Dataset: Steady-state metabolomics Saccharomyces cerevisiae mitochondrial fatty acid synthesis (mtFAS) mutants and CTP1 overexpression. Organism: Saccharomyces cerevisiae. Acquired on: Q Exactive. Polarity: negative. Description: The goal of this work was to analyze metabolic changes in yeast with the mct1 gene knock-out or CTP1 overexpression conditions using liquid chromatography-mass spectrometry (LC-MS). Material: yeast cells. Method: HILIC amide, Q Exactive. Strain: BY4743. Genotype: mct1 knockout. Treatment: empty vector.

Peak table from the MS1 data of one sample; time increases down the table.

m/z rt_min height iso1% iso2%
620.158 1.78 3.9e6 - -
91.033 1.78 2.4e6 - -
585.329 1.78 2.2e6 - -
72.827 1.78 1.9e6 - -
691.398 1.78 1.7e6 - -
305.176 1.78 1.5e6 - -
84.028 1.78 1.8e6 - -
164.084 1.79 6.4e6 - -
225.052 1.79 1.6e6 - -
82.030 1.79 5.3e6 - -
123.020 1.79 3.5e6 - -
445.244 1.79 1.7e6 - -
277.144 1.80 8.7e6 - -
220.147 1.80 4.9e6 - -
581.049 1.80 3.1e6 36 -
653.406 1.80 2.2e6 - -
257.212 1.80 2.0e6 - -
293.203 1.80 1.4e6 - -
166.041 1.80 3.4e6 - -
244.171 1.80 3.0e6 - -
285.270 1.80 2.9e6 - -
172.080 1.80 2.9e6 - -
457.296 1.80 2.0e6 - -
177.042 1.80 1.8e6 - -
74.991 1.80 6.6e6 - -
448.064 1.80 6.6e6 - -
82.030 1.80 5.1e6 - -
449.061 1.80 4.6e6 - -
298.046 1.80 4.3e6 - -
314.078 1.80 4.2e6 - -
227.004 1.80 3.7e6 - -
299.044 1.80 2.8e6 - -
315.075 1.80 2.6e6 - -
92.022 1.80 2.3e6 - -
295.228 1.80 2.3e6 - -
237.150 1.80 1.7e6 - -
150.009 1.80 1.5e6 - -
231.175 1.80 1.4e6 - -
99.020 1.81 4.2e6 - -
122.056 1.81 1.7e6 - -
417.322 1.82 1.1e7 - -
313.217 1.82 7.7e6 19 -
507.031 1.82 6.6e6 50 -
82.041 1.82 5.6e6 - -
461.186 1.82 4.8e6 - -
248.080 1.82 3.9e6 31 -
313.005 1.82 3.7e6 - -
267.233 1.82 3.7e6 - -
235.134 1.82 3.5e6 - -
331.228 1.82 3.4e6 - -
269.248 1.82 2.9e6 - -
315.233 1.82 2.8e6 - -
207.139 1.82 2.5e6 - -
395.244 1.82 2.3e6 - -
461.043 1.82 1.9e6 - -
327.058 1.82 1.8e6 - -
93.019 1.82 1.7e6 - -
278.148 1.82 1.6e6 - -
133.056 1.82 1.4e6 - -
148.071 1.82 1.4e6 - -
320.271 1.82 3.4e6 - -
376.042 1.82 3.1e6 - -
90.013 1.82 2.1e6 - -
173.066 1.82 1.9e6 - -
211.062 1.82 1.8e6 - -
123.032 1.82 1.4e6 - -
255.222 1.83 5.7e6 - -
253.229 1.83 4.4e6 - -
255.244 1.83 3.0e6 - -
94.005 1.83 1.6e6 - -
242.068 1.83 1.3e6 - -
359.047 1.83 4.7e6 - -
405.141 1.83 6.5e6 - -
227.069 1.83 2.5e6 - -
294.244 1.83 2.5e6 - -
230.068 1.83 1.8e6 - -
185.071 1.83 1.7e6 - -
215.069 1.84 2.4e6 - -
321.122 1.84 1.8e6 - -
309.122 1.84 1.8e6 - -
84.951 1.84 7.7e6 - -
126.905 1.84 7.3e6 - -
211.134 1.84 5.5e6 - -
226.007 1.84 4.2e6 - -
226.025 1.84 2.4e6 - -
117.929 1.84 2.3e6 - -
254.038 1.84 1.8e6 - -
389.021 1.84 1.6e6 - -
241.063 1.84 1.4e6 - -
247.044 1.84 1.4e6 - -
110.958 1.85 1.0e7 - -
110.976 1.85 3.5e6 - -
285.207 1.85 9.4e6 - -
283.191 1.85 6.8e6 - -
434.158 1.85 5.1e6 - -
371.066 1.85 4.8e6 - -
613.337 1.85 4.5e6 - -
243.081 1.85 3.8e6 - -
611.525 1.85 3.8e6 - -
418.325 1.85 3.3e6 - -
310.202 1.85 3.3e6 - -
628.469 1.85 3.0e6 - -
287.222 1.85 3.0e6 - -
413.124 1.85 2.7e6 - -
326.147 1.85 2.6e6 - -
555.390 1.85 2.5e6 - -
431.032 1.85 2.4e6 - -
282.995 1.85 2.3e6 - -
696.456 1.85 2.3e6 - -
202.110 1.85 2.3e6 - -
509.028 1.85 2.1e6 - -
296.126 1.85 2.0e6 - -
415.306 1.85 1.9e6 - -
391.126 1.85 1.9e6 - -
403.306 1.85 1.8e6 - -
268.132 1.85 1.8e6 - -
283.130 1.85 1.8e6 - -
201.114 1.85 1.7e6 - -
450.062 1.85 1.4e6 - -
357.014 1.86 4.9e6 - -
389.291 1.86 4.8e6 - -
341.269 1.86 3.7e6 - -
328.231 1.86 3.0e6 - -
263.165 1.86 2.8e6 - -
615.353 1.86 2.5e6 - -
325.275 1.86 1.9e6 - -
583.494 1.86 1.6e6 - -
277.217 1.86 1.5e6 - -
241.217 1.86 8.1e6 - -
300.025 1.86 6.2e6 - -
318.255 1.86 4.9e6 - -
301.023 1.86 4.6e6 - -
301.217 1.86 4.6e6 - -
415.203 1.86 3.6e6 - -
219.103 1.86 3.3e6 - -
335.234 1.86 1.7e6 - -
340.228 1.87 5.9e6 - -
292.228 1.87 2.3e6 - -
229.181 1.87 2.2e6 - -
312.218 1.87 1.9e6 - -
114.935 1.87 1.6e6 - -
267.196 1.87 9.5e6 17 -
171.103 1.87 5.0e6 - -
671.444 1.87 4.5e6 - -
150.067 1.87 5.0e6 - -
683.416 1.87 2.7e6 - -
74.159 1.87 1.8e6 - -
412.189 1.87 1.7e6 - -
74.271 1.87 1.7e6 - -
242.221 1.87 1.6e6 - -
360.990 1.87 1.6e6 - -
82.030 1.88 4.3e6 - -
695.453 1.88 4.1e6 - -
251.202 1.88 2.5e6 - -
513.122 1.88 8.0e6 - -
314.216 1.88 4.9e6 - -
159.082 1.88 4.4e6 - -
379.216 1.88 4.3e6 - -
74.160 1.88 3.8e6 - -
493.244 1.88 3.5e6 - -
495.192 1.88 3.5e6 - -
290.070 1.88 2.0e6 - -
121.056 1.88 1.8e6 - -
671.312 1.88 1.5e6 - -
433.332 1.88 1.5e6 - -
171.012 1.88 1.5e6 - -
74.383 1.88 1.3e6 - -
279.124 1.89 6.8e6 - -
477.181 1.89 6.7e6 - -
387.024 1.89 5.5e6 - -
335.654 1.89 4.5e6 - -
300.200 1.89 3.7e6 - -
431.301 1.89 3.4e6 - -
446.193 1.89 3.0e6 - -
358.014 1.89 1.5e6 - -
479.219 1.89 1.5e6 - -
213.186 1.89 5.9e6 - -
165.056 1.89 5.8e6 - -
215.165 1.89 4.7e6 - -
431.316 1.89 3.6e6 - -
435.009 1.89 2.2e6 - -
440.208 1.89 2.1e6 - -
285.083 1.90 2.7e6 - -
275.165 1.90 2.7e6 - -
133.066 1.90 2.6e6 - -
727.442 1.90 2.2e6 - -
335.152 1.90 9.3e6 - -
231.175 1.90 3.4e6 - -
470.182 1.90 2.9e6 - -
488.192 1.90 1.8e6 - -
286.184 1.90 9.7e6 14 -
261.016 1.90 6.1e6 - -
249.150 1.90 4.6e6 - -
309.171 1.90 3.6e6 - -
432.288 1.90 3.2e6 - -
478.184 1.90 1.8e6 - -
126.996 1.90 1.5e6 - -
405.016 1.90 1.5e6 - -
82.041 1.91 4.3e6 - -
122.056 1.91 1.8e6 - -
505.132 1.91 5.8e6 - -
150.067 1.91 5.4e6 - -
201.150 1.91 4.8e6 - -
416.302 1.91 2.4e6 - -
318.207 1.91 2.2e6 - -
549.075 1.91 2.0e6 - -
327.290 1.91 1.9e6 - -
434.320 1.91 1.8e6 - -
513.224 1.91 1.5e6 - -
495.214 1.91 1.5e6 - -
445.186 1.92 4.9e6 - -
434.012 1.92 3.8e6 - -
171.041 1.92 2.2e6 - -
299.250 1.92 1.7e6 - -
302.179 1.92 1.6e6 - -
91.056 1.92 2.2e6 - -
295.155 1.92 1.5e6 - -
229.044 1.93 3.6e6 - -
432.189 1.93 3.6e6 - -
615.224 1.93 2.5e6 53 -
351.218 1.93 1.8e6 - -
337.116 1.93 1.8e6 - -
492.978 1.93 1.7e6 - -
150.989 1.93 1.7e6 - -
463.165 1.93 1.4e6 - -
295.228 1.93 7.9e6 19 -
134.895 1.93 7.5e6 - -
448.174 1.93 5.9e6 - -
163.040 1.93 4.5e6 - -
639.404 1.93 4.0e6 - -
585.356 1.93 3.3e6 - -
406.260 1.93 3.1e6 - -
297.134 1.93 2.9e6 - -
451.156 1.93 2.6e6 - -
365.164 1.93 2.5e6 - -
135.971 1.93 2.1e6 - -
272.169 1.93 2.1e6 - -
96.964 1.93 2.0e6 - -
505.208 1.93 2.0e6 - -
344.995 1.93 1.8e6 - -
227.059 1.93 1.7e6 - -
523.218 1.93 1.5e6 - -
114.937 1.93 1.4e6 - -
433.317 1.94 5.3e6 - -
257.078 1.94 3.3e6 - -
459.237 1.94 2.4e6 - -
179.020 1.94 2.2e6 - -
325.238 1.94 1.3e6 - -
355.168 1.94 9.6e6 21 -
331.016 1.94 8.7e6 22 18
187.134 1.94 6.0e6 - -
284.223 1.94 5.2e6 - -
284.974 1.94 5.2e6 - -
475.197 1.94 2.5e6 - -
419.301 1.94 2.3e6 - -
283.228 1.94 2.0e6 - -
258.153 1.94 1.6e6 - -
216.053 1.94 1.6e6 - -
459.312 1.94 1.4e6 - -
166.044 1.94 1.4e6 - -
403.189 1.94 9.3e6 26 -
429.300 1.94 2.7e6 - -
296.119 1.94 2.4e6 - -
371.317 1.94 1.7e6 - -
404.257 1.94 1.6e6 - -
129.056 1.95 1.0e7 - -
149.010 1.95 8.8e6 - -
82.041 1.95 5.2e6 - -
166.041 1.95 3.8e6 - -
457.150 1.95 3.7e6 - -
323.223 1.95 2.8e6 - -
167.037 1.95 2.1e6 - -
226.085 1.95 1.7e6 - -
197.058 1.95 2.0e6 - -
276.100 1.95 1.8e6 - -
292.132 1.95 1.5e6 - -
290.116 1.95 1.4e6 - -
317.127 1.95 1.4e6 - -
134.040 1.95 1.4e6 - -
189.042 1.96 1.9e6 - -
136.015 1.96 1.6e6 - -
179.071 1.96 3.4e6 - -
343.285 1.96 2.6e6 - -
271.219 1.96 1.4e6 - -
120.061 1.97 1.6e6 - -
268.095 1.97 1.6e6 - -
120.044 1.97 1.4e6 - -
147.031 1.97 7.1e6 - -
158.047 1.97 6.0e6 - -
99.020 1.97 3.9e6 - -
141.021 1.97 3.4e6 - -
132.040 1.97 2.8e6 - -
102.010 1.97 2.0e6 - -
121.056 1.97 1.9e6 - -
198.042 1.97 1.8e6 - -
82.030 1.97 5.4e6 - -
230.068 1.97 1.7e6 - -
223.061 1.98 8.2e6 - -
358.993 1.98 7.5e6 - -
173.118 1.98 6.8e6 - -
244.138 1.98 4.5e6 - -
330.174 1.98 2.9e6 - -
227.004 1.98 2.6e6 - -
255.197 1.98 2.3e6 - -
155.046 1.98 1.5e6 - -
185.155 1.98 6.3e6 - -
158.061 1.98 5.1e6 - -
226.007 1.98 3.6e6 - -
256.192 1.98 3.2e6 - -
381.258 1.98 3.0e6 - -
197.155 1.98 1.8e6 - -
183.078 1.98 1.6e6 - -
360.990 1.98 1.4e6 - -
156.032 1.99 1.7e6 - -
185.058 1.99 1.4e6 - -
90.013 1.99 1.4e6 - -
124.015 1.99 2.9e6 - -
145.016 1.99 2.5e6 - -
133.016 1.99 2.0e6 - -
142.016 1.99 1.6e6 - -
114.010 1.99 1.5e6 - -
168.032 1.99 1.4e6 - -
199.099 2.00 2.2e6 - -
239.069 2.00 1.6e6 - -
262.085 2.00 1.4e6 - -
209.058 2.00 1.5e6 - -
367.242 2.01 3.1e6 - -
359.993 2.01 1.9e6 - -
177.092 2.01 1.6e6 - -
327.097 2.01 1.5e6 - -
89.007 2.01 9.3e6 - -
82.041 2.01 5.5e6 - -
241.181 2.01 5.1e6 - -
135.046 2.01 3.7e6 - -
121.030 2.01 3.7e6 - -
285.243 2.01 2.4e6 - -
151.040 2.01 2.1e6 - -
193.051 2.01 1.7e6 - -
236.177 2.01 1.6e6 - -
300.025 2.01 9.7e6 - -
234.001 2.01 6.5e6 - -
110.958 2.01 5.7e6 - -
325.115 2.01 2.2e6 - -
185.118 2.01 1.8e6 - -
301.023 2.02 7.1e6 - -
228.034 2.02 6.0e6 - -
326.093 2.02 5.3e6 - -
489.213 2.02 3.2e6 - -
142.033 2.02 3.0e6 - -
172.044 2.02 2.8e6 - -
311.223 2.02 2.7e6 - -
376.226 2.02 2.6e6 - -
293.212 2.02 2.4e6 - -
163.077 2.02 1.6e6 - -
291.044 2.02 7.9e6 - -
213.067 2.02 4.7e6 - -
195.077 2.02 4.6e6 - -
209.155 2.02 4.5e6 - -
121.030 2.02 4.0e6 - -
150.056 2.02 3.8e6 - -
472.197 2.02 2.9e6 - -
196.098 2.02 2.8e6 - -
315.196 2.02 2.6e6 - -
159.103 2.02 2.6e6 - -
283.191 2.02 2.5e6 - -
489.370 2.02 2.3e6 - -
227.165 2.02 2.3e6 - -
87.999 2.02 2.3e6 - -
108.046 2.02 2.1e6 - -
629.169 2.02 2.1e6 - -
128.018 2.02 2.0e6 - -
374.114 2.02 1.9e6 - -
110.073 2.02 1.9e6 - -
339.211 2.02 1.9e6 - -
370.083 2.02 1.8e6 - -
183.139 2.02 1.8e6 - -
317.212 2.02 1.7e6 - -
253.144 2.02 1.6e6 - -
113.025 2.02 1.6e6 - -
509.288 2.02 1.6e6 - -
257.075 2.02 1.5e6 - -
258.099 2.02 1.4e6 - -
168.103 2.02 1.3e6 - -
82.041 2.03 5.5e6 - -
255.100 2.03 3.2e6 - -
80.917 2.03 2.8e6 - -
269.115 2.03 1.9e6 - -
78.919 2.03 1.7e6 - -
280.131 2.03 1.6e6 - -
185.047 2.03 4.0e6 - -
104.026 2.03 3.4e6 - -
94.005 2.03 1.7e6 - -
150.031 2.04 3.3e6 - -
146.055 2.04 2.8e6 - -
97.005 2.04 2.2e6 - -
198.042 2.04 1.7e6 - -
175.026 2.04 1.7e6 - -
79.030 2.04 2.7e6 - -
119.045 2.04 2.2e6 - -
120.061 2.04 1.4e6 - -
